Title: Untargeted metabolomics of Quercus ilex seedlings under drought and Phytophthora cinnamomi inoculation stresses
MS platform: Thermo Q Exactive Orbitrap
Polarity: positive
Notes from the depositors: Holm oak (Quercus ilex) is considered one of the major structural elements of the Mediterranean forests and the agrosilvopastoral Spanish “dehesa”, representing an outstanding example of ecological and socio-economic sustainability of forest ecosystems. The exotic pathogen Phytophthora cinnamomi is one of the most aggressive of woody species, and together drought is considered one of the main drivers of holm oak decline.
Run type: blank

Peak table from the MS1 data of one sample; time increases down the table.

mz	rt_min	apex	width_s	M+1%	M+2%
103.9778	13.11	7.0e5	13	-	-
247.0850	13.11	5.0e5	8	-	-
223.0486	13.12	1.6e6	13	-	-
318.1179	13.12	1.5e6	11	-	-
135.9996	13.12	1.1e6	14	-	-
104.0097	13.12	9.2e5	13	-	-
145.9840	13.12	7.5e5	12	-	-
395.1374	13.12	6.0e5	9	-	-
124.9757	13.12	1.4e6	14	-	-
119.9817	13.12	1.3e6	2	-	-
201.0431	13.12	1.1e6	10	-	-
221.0693	13.12	8.6e5	12	-	-
98.9611	13.12	7.2e5	11	-	-
235.0485	13.12	6.9e5	10	-	-
139.0255	13.12	6.1e5	12	-	-
284.9356	13.12	5.8e5	4	-	-
189.0520	13.12	5.7e5	12	-	-
127.9639	13.13	1.8e6	15	-	-
130.9650	13.13	1.7e6	13	-	-
126.9893	13.13	1.4e6	14	-	-
262.9158	13.13	1.2e6	9	-	-
479.2608	13.13	7.7e5	25	-	-
139.9877	13.13	7.1e5	18	-	-
319.1128	13.13	6.5e5	9	-	-
308.8677	13.13	5.9e5	5	-	-
113.0958	13.13	5.2e5	12	-	-
133.9725	13.13	4.8e5	6	-	-
252.0451	13.13	3.9e5	2	-	-
170.9776	13.13	1.5e6	14	-	-
159.9901	13.13	1.3e6	15	-	-
138.9891	13.13	1.1e6	15	-	-
131.9952	13.13	7.0e5	18	-	-
210.0065	13.13	5.1e5	18	-	-
178.9834	13.13	4.9e5	13	-	-
160.9897	13.13	4.7e5	3	-	-
116.3736	13.13	4.3e5	5	-	-
171.0625	13.13	4.2e5	5	-	-
250.0290	13.13	3.7e5	3	-	-
186.9808	13.14	1.6e6	17	-	-
205.9875	13.14	1.6e6	21	-	-
208.0111	13.14	1.6e6	16	-	-
201.0061	13.14	1.2e6	13	-	-
306.8713	13.14	9.1e5	7	-	-
172.9870	13.14	8.1e5	15	-	-
219.0536	13.14	7.5e5	10	-	-
150.0177	13.14	7.5e5	3	-	-
281.0542	13.14	7.1e5	8	-	-
264.0833	13.14	5.4e5	6	-	-
152.0081	13.14	1.3e6	9	-	-
237.0125	13.14	7.1e5	6	-	-
203.9437	13.14	7.0e5	9	-	-
295.1061	13.14	6.3e5	7	-	-
429.2397	13.14	6.0e5	12	-	-
288.9840	13.14	6.0e5	4	-	-
181.0831	13.14	5.4e5	4	-	-
183.0423	13.14	5.3e5	13	-	-
179.9779	13.15	1.6e6	16	-	-
259.0660	13.15	1.1e6	12	-	-
302.9634	13.15	1.0e6	7	-	-
116.9717	13.15	1.0e6	10	-	-
116.9938	13.15	8.6e5	8	-	-
366.9021	13.15	6.3e5	8	-	-
196.9519	13.15	5.2e5	3	-	-
116.9527	13.15	4.9e5	12	-	-
169.9801	13.15	4.7e5	4	-	-
457.2710	13.15	3.9e5	4	-	-
147.1013	13.15	1.9e6	10	-	-
181.0490	13.15	1.7e6	7	-	-
112.0756	13.15	1.4e6	13	-	-
324.2165	13.15	1.2e6	5	-	-
313.1428	13.15	1.2e6	11	-	-
140.0679	13.15	1.1e6	9	-	-
185.0310	13.15	1.1e6	14	-	-
123.0031	13.15	5.7e5	8	-	-
324.8781	13.16	1.6e6	8	-	-
124.9721	13.16	9.4e5	16	-	-
196.9552	13.16	5.5e5	10	-	-
176.9799	13.16	5.3e5	2	-	-
176.9134	13.16	4.6e5	4	-	-
298.2819	13.16	4.2e5	6	-	-
89.9607	13.16	8.9e5	15	-	-
242.8794	13.16	6.0e5	6	-	-
157.0467	13.16	5.0e5	4	-	-
290.8550	13.16	4.2e5	4	-	-
197.0105	13.16	4.2e5	3	-	-
174.0320	13.16	3.5e5	2	-	-
195.0174	13.17	1.5e6	15	-	-
238.8837	13.17	1.4e6	8	-	-
240.8805	13.17	8.8e5	9	-	-
121.9823	13.17	7.7e5	16	-	-
330.8978	13.17	7.1e5	4	-	-
152.0082	13.17	1.3e6	5	-	-
176.1278	13.17	1.2e6	18	-	-
326.8769	13.17	9.1e5	9	-	-
86.0962	13.17	4.8e5	8	-	-
162.0702	13.17	4.2e5	2	-	-
183.0626	13.17	4.1e5	3	-	-
497.3959	13.17	3.7e5	2	-	-
121.0437	13.18	1.8e6	4	-	-
228.9781	13.18	1.6e6	14	-	-
